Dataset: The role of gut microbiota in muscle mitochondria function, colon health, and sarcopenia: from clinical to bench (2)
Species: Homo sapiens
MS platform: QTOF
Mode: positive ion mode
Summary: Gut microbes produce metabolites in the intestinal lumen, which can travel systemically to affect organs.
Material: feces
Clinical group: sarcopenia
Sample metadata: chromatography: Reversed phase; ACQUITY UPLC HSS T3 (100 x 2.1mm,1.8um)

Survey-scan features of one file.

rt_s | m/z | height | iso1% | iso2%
360 | 325.199 | 5.6e2 | - | -
360 | 261.101 | 2.8e2 | - | -
361 | 361.175 | 4.9e2 | - | -
361 | 179.145 | 4.6e2 | - | -
361 | 214.180 | 3.3e2 | - | -
361 | 102.969 | 2.5e2 | - | -
362 | 383.203 | 4.1e2 | - | -
362 | 253.141 | 5.8e2 | - | -
363 | 253.180 | 3.7e2 | - | -
363 | 735.400 | 9.4e2 | 55 | -
363 | 310.133 | 8.9e2 | - | -
363 | 729.406 | 6.2e2 | - | -
363 | 521.238 | 4.6e2 | - | -
363 | 297.161 | 4.4e2 | - | -
363 | 275.175 | 4.3e2 | - | -
363 | 185.154 | 3.7e2 | - | -
363 | 367.073 | 3.6e2 | - | -
364 | 293.172 | 5.3e2 | - | -
364 | 349.198 | 7.8e2 | - | -
364 | 381.310 | 4.2e2 | - | -
364 | 353.230 | 3.7e2 | - | -
365 | 341.193 | 5.9e2 | - | -
367 | 542.289 | 5.6e2 | - | -
367 | 187.064 | 3.6e2 | - | -
367 | 247.168 | 3.0e2 | - | -
368 | 416.352 | 4.6e2 | - | -
368 | 80.948 | 3.4e2 | - | -
368 | 311.220 | 3.9e2 | - | -
369 | 99.980 | 2.8e2 | - | -
370 | 261.101 | 3.1e2 | - | -
373 | 287.134 | 4.2e2 | - | -
373 | 193.973 | 2.3e2 | - | -
373 | 306.086 | 5.1e2 | - | -
373 | 346.258 | 3.9e2 | - | -
374 | 385.113 | 6.6e2 | - | -
374 | 145.123 | 6.1e2 | - | -
374 | 335.219 | 9.2e2 | - | -
375 | 300.159 | 7.0e2 | - | -
375 | 322.141 | 6.6e2 | - | -
376 | 207.155 | 3.3e2 | - | -
378 | 80.948 | 2.7e2 | - | -
378 | 187.064 | 3.3e2 | - | -
382 | 256.263 | 4.2e2 | - | -
384 | 209.154 | 3.4e2 | - | -
384 | 207.159 | 3.0e2 | - | -
384 | 279.157 | 2.6e2 | - | -
386 | 342.227 | 2.5e2 | - | -
387 | 240.987 | 3.8e2 | - | -
387 | 186.119 | 2.4e2 | - | -
388 | 319.190 | 6.5e2 | - | -
388 | 290.269 | 6.2e2 | - | -
389 | 418.212 | 7.4e2 | - | -
389 | 353.229 | 5.2e2 | - | -
390 | 591.316 | 4.8e2 | - | -
391 | 157.974 | 3.8e2 | - | -
391 | 360.237 | 3.1e2 | - | -
391 | 321.168 | 2.7e2 | - | -
391 | 325.199 | 3.0e2 | - | -
392 | 263.162 | 7.1e2 | - | -
393 | 223.169 | 5.5e2 | - | -
393 | 272.258 | 4.0e2 | - | -
393 | 186.119 | 3.3e2 | - | -
395 | 253.216 | 2.6e2 | - | -
396 | 281.173 | 4.3e2 | - | -
396 | 227.164 | 4.0e2 | - | -
397 | 81.070 | 5.3e2 | - | -
397 | 229.139 | 4.7e2 | - | -
397 | 277.178 | 2.8e2 | - | -
397 | 95.086 | 8.1e2 | - | -
397 | 211.169 | 7.8e2 | - | -
398 | 175.148 | 7.6e2 | - | -
398 | 266.152 | 5.8e2 | - | -
398 | 109.101 | 6.1e2 | - | -
398 | 157.974 | 3.4e2 | - | -
398 | 267.196 | 3.4e2 | - | -
399 | 193.159 | 9.1e2 | - | -
399 | 279.093 | 3.8e2 | - | -
399 | 243.099 | 3.2e2 | - | -
400 | 262.981 | 8.1e2 | - | -
400 | 207.158 | 4.1e2 | - | -
401 | 328.248 | 8.5e2 | - | -
401 | 339.042 | 3.8e2 | - | -
402 | 267.195 | 3.6e2 | - | -
404 | 82.998 | 2.9e2 | - | -
404 | 209.154 | 2.8e2 | - | -
404 | 256.263 | 5.8e2 | - | -
404 | 249.145 | 2.9e2 | - | -
405 | 80.948 | 3.3e2 | - | -
405 | 243.098 | 3.0e2 | - | -
406 | 480.211 | 3.9e2 | - | -
407 | 364.269 | 3.0e2 | - | -
408 | 316.285 | 4.8e2 | - | -
409 | 536.272 | 5.5e2 | - | -
410 | 283.190 | 3.9e2 | - | -
411 | 261.101 | 3.3e2 | - | -
411 | 80.948 | 3.1e2 | - | -
411 | 229.140 | 3.7e2 | - | -
412 | 243.099 | 3.2e2 | - | -
412 | 107.070 | 3.9e2 | - | -
413 | 109.065 | 5.0e2 | - | -
413 | 97.065 | 5.4e2 | - | -
413 | 225.147 | 3.1e2 | - | -
415 | 319.190 | 3.8e2 | - | -
415 | 206.148 | 2.9e2 | - | -
415 | 316.285 | 3.8e2 | - | -
416 | 279.157 | 2.4e2 | - | -
421 | 207.159 | 3.1e2 | - | -
423 | 277.178 | 4.8e2 | - | -
424 | 346.258 | 8.2e2 | - | -
424 | 80.948 | 3.6e2 | - | -
425 | 448.223 | 7.5e2 | - | -
426 | 298.274 | 5.1e2 | - | -
427 | 353.229 | 3.5e2 | - | -
428 | 311.221 | 6.2e2 | - | -
429 | 432.358 | 3.4e2 | - | -
429 | 595.346 | 6.0e2 | - | -
429 | 255.195 | 5.2e2 | - | -
429 | 95.086 | 3.1e2 | - | -
430 | 253.216 | 6.5e2 | - | -
430 | 364.269 | 3.3e2 | - | -
431 | 536.272 | 6.1e2 | - | -
432 | 186.119 | 2.9e2 | - | -
432 | 275.199 | 3.5e2 | - | -
434 | 391.283 | 5.8e2 | - | -
436 | 107.070 | 3.2e2 | - | -
436 | 207.159 | 3.0e2 | - | -
437 | 186.119 | 3.2e2 | - | -
437 | 263.162 | 2.9e2 | - | -
438 | 300.290 | 5.0e2 | - | -
438 | 258.279 | 9.5e2 | - | -
438 | 305.173 | 5.3e2 | - | -
438 | 413.340 | 2.7e2 | - | -
439 | 223.169 | 2.9e2 | - | -
440 | 288.289 | 3.4e2 | - | -
440 | 261.101 | 2.9e2 | - | -
441 | 237.184 | 3.2e2 | - | -
441 | 119.085 | 8.3e2 | - | -
441 | 460.268 | 4.9e2 | - | -
442 | 281.138 | 3.3e2 | - | -
443 | 130.159 | 4.5e2 | - | -
445 | 327.007 | 3.8e2 | - | -
445 | 329.005 | 3.7e2 | - | -
445 | 186.118 | 3.3e2 | - | -
446 | 337.234 | 4.7e2 | - | -
447 | 585.269 | 7.3e2 | 52 | -
447 | 525.245 | 5.8e2 | - | -
447 | 297.242 | 3.9e2 | - | -
447 | 286.238 | 3.6e2 | - | -
447 | 81.070 | 3.0e2 | - | -
448 | 309.205 | 6.8e2 | - | -
448 | 364.269 | 3.4e2 | - | -
449 | 307.189 | 3.5e2 | - | -
449 | 207.159 | 3.3e2 | - | -
449 | 251.201 | 6.5e2 | - | -
450 | 581.238 | 4.9e2 | - | -
451 | 699.354 | 4.7e2 | - | -
451 | 582.242 | 3.3e2 | - | -
451 | 240.987 | 4.1e2 | - | -
451 | 323.183 | 3.1e2 | - | -
452 | 369.224 | 5.4e2 | - | -
452 | 321.239 | 4.6e2 | - | -
452 | 281.247 | 5.7e2 | - | -
453 | 282.279 | 5.3e2 | - | -
455 | 474.227 | 8.5e2 | - | -
455 | 407.301 | 7.2e2 | - | -
457 | 536.272 | 3.4e2 | - | -
458 | 286.144 | 4.5e2 | - | -
459 | 321.239 | 5.2e2 | - | -
459 | 448.244 | 4.2e2 | - | -
459 | 328.248 | 5.2e2 | - | -
459 | 311.221 | 4.9e2 | - | -
459 | 297.242 | 3.8e2 | - | -
459 | 303.308 | 3.7e2 | - | -
459 | 517.349 | 3.1e2 | - | -
460 | 281.247 | 9.2e2 | - | -
460 | 369.224 | 3.5e2 | - | -
460 | 228.196 | 3.4e2 | - | -
460 | 346.258 | 6.1e2 | - | -
460 | 337.235 | 4.1e2 | - | -
460 | 286.238 | 2.8e2 | - | -
461 | 349.198 | 3.7e2 | - | -
464 | 846.440 | 8.4e2 | 43 | -
464 | 295.117 | 6.8e2 | - | -
464 | 867.369 | 5.7e2 | - | -
464 | 104.062 | 4.0e2 | - | -
464 | 397.201 | 5.7e2 | - | -
465 | 77.039 | 4.4e2 | - | -
466 | 89.060 | 3.4e2 | - | -
467 | 207.158 | 3.1e2 | - | -
467 | 187.065 | 2.9e2 | - | -
468 | 335.219 | 7.2e2 | - | -
468 | 449.990 | 3.1e2 | - | -
468 | 251.200 | 6.7e2 | - | -
468 | 535.269 | 5.9e2 | - | -
468 | 346.258 | 3.9e2 | - | -
469 | 271.063 | 4.8e2 | - | -
469 | 303.309 | 4.0e2 | - | -
469 | 80.948 | 4.0e2 | - | -
471 | 351.214 | 7.4e2 | - | -
471 | 309.204 | 6.2e2 | - | -
471 | 107.070 | 3.4e2 | - | -
472 | 480.212 | 6.6e2 | - | -
473 | 321.240 | 8.9e2 | - | -
473 | 332.280 | 2.9e2 | - | -
474 | 349.198 | 3.6e2 | - | -
475 | 335.258 | 6.1e2 | - | -
475 | 375.249 | 5.0e2 | - | -
475 | 89.060 | 4.0e2 | - | -
477 | 119.085 | 8.2e2 | - | -
478 | 453.167 | 8.9e2 | - | -
478 | 599.408 | 7.6e2 | 47 | -
478 | 851.394 | 5.6e2 | - | -
478 | 186.119 | 3.3e2 | - | -
479 | 207.158 | 2.7e2 | - | -
480 | 332.279 | 3.1e2 | - | -
481 | 435.272 | 5.0e2 | - | -
482 | 228.197 | 3.9e2 | - | -
486 | 453.167 | 8.2e2 | - | -
486 | 186.119 | 3.0e2 | - | -
487 | 377.266 | 6.2e2 | - | -
487 | 81.070 | 2.5e2 | - | -
488 | 517.348 | 3.8e2 | - | -
489 | 228.196 | 2.8e2 | - | -
489 | 526.431 | 2.7e2 | - | -
491 | 570.916 | 2.7e2 | - | -
492 | 339.250 | 3.2e2 | - | -
492 | 107.070 | 2.9e2 | - | -
493 | 320.228 | 3.1e2 | - | -
496 | 451.266 | 8.1e2 | - | -
496 | 418.388 | 8.8e2 | - | -
496 | 446.310 | 4.7e2 | - | -
496 | 229.140 | 3.9e2 | - | -
497 | 391.245 | 3.1e2 | - | -
497 | 892.549 | 6.3e2 | - | -
497 | 351.253 | 4.8e2 | - | -
497 | 81.070 | 3.0e2 | - | -
498 | 415.282 | 7.0e2 | - | -
498 | 500.259 | 6.9e2 | - | -
498 | 410.326 | 3.1e2 | - | -
498 | 393.261 | 3.0e2 | - | -
498 | 526.431 | 2.6e2 | - | -
499 | 346.258 | 4.0e2 | - | -
499 | 455.314 | 3.3e2 | - | -
500 | 413.266 | 5.9e2 | - | -
500 | 353.269 | 5.2e2 | - | -
500 | 852.621 | 4.7e2 | - | -
501 | 339.250 | 6.0e2 | - | -
501 | 532.347 | 5.7e2 | - | -
501 | 677.370 | 6.6e2 | - | -
502 | 477.308 | 5.6e2 | - | -
502 | 424.342 | 3.6e2 | - | -
502 | 482.314 | 3.1e2 | - | -
502 | 542.320 | 4.6e2 | - | -
503 | 457.330 | 4.9e2 | - | -
503 | 332.279 | 4.8e2 | - | -
503 | 475.340 | 3.8e2 | - | -
504 | 441.336 | 7.8e2 | 40 | -
504 | 515.333 | 5.9e2 | - | -
504 | 459.346 | 5.8e2 | - | -
504 | 473.326 | 3.3e2 | - | -
504 | 517.348 | 7.2e2 | - | -
504 | 267.158 | 3.5e2 | - | -
505 | 391.245 | 4.5e2 | - | -
506 | 351.214 | 6.0e2 | - | -
506 | 289.141 | 4.5e2 | - | -
506 | 80.948 | 4.0e2 | - | -
506 | 207.158 | 3.0e2 | - | -
507 | 158.964 | 3.2e2 | - | -
507 | 89.060 | 3.1e2 | - | -
508 | 338.968 | 4.7e2 | - | -
508 | 570.916 | 3.3e2 | - | -
508 | 158.997 | 3.1e2 | - | -
509 | 454.293 | 5.1e2 | - | -
509 | 298.246 | 4.1e2 | - | -
510 | 513.317 | 3.6e2 | - | -
510 | 353.268 | 3.1e2 | - | -
510 | 532.348 | 4.5e2 | - | -
511 | 415.211 | 9.1e2 | - | -
511 | 400.378 | 3.6e2 | - | -
511 | 240.988 | 2.9e2 | - | -
511 | 437.193 | 9.3e2 | - | -
512 | 262.981 | 6.8e2 | - | -
513 | 570.916 | 2.8e2 | - | -
514 | 89.060 | 3.5e2 | - | -
514 | 346.258 | 3.0e2 | - | -
515 | 347.219 | 5.3e2 | - | -
515 | 325.237 | 4.9e2 | - | -
515 | 186.119 | 2.6e2 | - | -
516 | 320.228 | 4.2e2 | - | -
516 | 304.299 | 3.6e2 | - | -
517 | 328.248 | 3.3e2 | - | -
518 | 445.330 | 6.3e2 | - | -
519 | 475.341 | 4.2e2 | - | -
519 | 158.964 | 3.5e2 | - | -
521 | 492.245 | 4.0e2 | - | -
521 | 515.333 | 3.7e2 | - | -
521 | 165.091 | 3.6e2 | - | -
521 | 425.341 | 9.5e2 | 36 | -
522 | 498.255 | 3.8e2 | - | -
522 | 309.205 | 2.7e2 | - | -
522 | 517.347 | 3.8e2 | - | -
523 | 417.261 | 6.0e2 | - | -
523 | 298.246 | 3.9e2 | - | -
523 | 291.194 | 3.4e2 | - | -
524 | 570.914 | 2.7e2 | - | -
526 | 157.974 | 6.2e2 | - | -
526 | 309.242 | 4.8e2 | - | -
526 | 338.967 | 3.2e2 | - | -
527 | 104.108 | 5.1e2 | - | -
527 | 332.279 | 4.1e2 | - | -
527 | 526.431 | 3.0e2 | - | -
528 | 600.414 | 4.0e2 | - | -
528 | 599.408 | 5.9e2 | - | -
529 | 570.915 | 2.8e2 | - | -
530 | 461.361 | 3.9e2 | - | -
530 | 89.060 | 2.8e2 | - | -
530 | 311.221 | 3.2e2 | - | -
530 | 694.141 | 2.3e2 | - | -
531 | 371.258 | 5.8e2 | - | -
531 | 309.204 | 2.8e2 | - | -
531 | 433.256 | 2.7e2 | - | -
531 | 497.323 | 5.9e2 | - | -
531 | 309.240 | 4.7e2 | - | -
532 | 385.226 | 4.0e2 | - | -
532 | 426.344 | 3.1e2 | - | -
533 | 229.141 | 3.9e2 | - | -
534 | 207.159 | 3.0e2 | - | -
537 | 311.221 | 2.6e2 | - | -
538 | 320.228 | 4.0e2 | - | -
538 | 480.308 | 6.2e2 | - | -
539 | 347.220 | 3.7e2 | - | -
539 | 158.964 | 3.3e2 | - | -
539 | 459.345 | 2.8e2 | - | -
540 | 374.363 | 2.5e2 | - | -
541 | 367.283 | 3.1e2 | - | -
541 | 280.236 | 2.6e2 | - | -
542 | 522.354 | 4.9e2 | - | -
542 | 89.060 | 3.3e2 | - | -
543 | 452.321 | 5.1e2 | - | -
543 | 379.284 | 6.6e2 | - | -
544 | 427.359 | 6.3e2 | - | -
544 | 457.278 | 4.6e2 | - | -
544 | 298.246 | 2.9e2 | - | -
545 | 570.915 | 3.0e2 | - | -
548 | 207.159 | 3.5e2 | - | -
548 | 482.403 | 2.8e2 | - | -
548 | 694.139 | 2.6e2 | - | -
548 | 317.209 | 5.8e2 | - | -
549 | 277.215 | 3.6e2 | - | -
549 | 431.312 | 2.9e2 | - | -
550 | 529.889 | 5.7e2 | - | -
550 | 229.141 | 4.2e2 | - | -
550 | 435.272 | 8.1e2 | - | -
554 | 343.223 | 7.3e2 | - | -
554 | 293.210 | 2.9e2 | - | -
555 | 277.215 | 5.5e2 | - | -
555 | 317.208 | 6.5e2 | - | -
556 | 425.341 | 5.0e2 | - | -
556 | 517.349 | 4.7e2 | - | -
556 | 351.250 | 4.2e2 | - | -
556 | 459.345 | 3.6e2 | - | -
556 | 349.198 | 3.2e2 | - | -
557 | 322.274 | 9.5e2 | - | -
557 | 378.300 | 7.0e2 | - | -
557 | 452.372 | 4.3e2 | - | -
557 | 461.362 | 3.8e2 | - | -
558 | 89.060 | 2.9e2 | - | -
559 | 417.261 | 6.4e2 | - | -
559 | 207.158 | 3.8e2 | - | -
561 | 453.320 | 4.5e2 | - | -
561 | 317.208 | 3.7e2 | - | -
561 | 532.337 | 7.5e2 | - | -
561 | 452.321 | 3.0e2 | - | -
563 | 395.277 | 3.6e2 | - | -
563 | 262.981 | 3.6e2 | - | -
563 | 293.210 | 3.0e2 | - | -
564 | 497.322 | 3.3e2 | - | -
564 | 570.915 | 3.3e2 | - | -
564 | 342.300 | 5.8e2 | - | -
565 | 526.431 | 3.1e2 | - | -
566 | 142.976 | 4.0e2 | - | -
567 | 398.326 | 6.1e2 | - | -
567 | 397.233 | 5.7e2 | - | -
567 | 307.264 | 5.1e2 | - | -
567 | 209.190 | 4.8e2 | - | -
567 | 453.330 | 3.0e2 | - | -
567 | 289.252 | 6.7e2 | - | -
567 | 727.510 | 5.8e2 | - | -
568 | 223.169 | 7.4e2 | - | -
571 | 320.228 | 4.4e2 | - | -
571 | 321.239 | 3.7e2 | - | -
571 | 417.261 | 3.0e2 | - | -
571 | 101.071 | 3.1e2 | - | -
571 | 457.282 | 2.8e2 | - | -
572 | 461.362 | 3.1e2 | - | -
572 | 342.300 | 4.5e2 | - | -
573 | 570.454 | 2.4e2 | - | -
573 | 351.214 | 3.2e2 | - | -
574 | 279.159 | 6.7e2 | - | -
577 | 298.246 | 3.9e2 | - | -
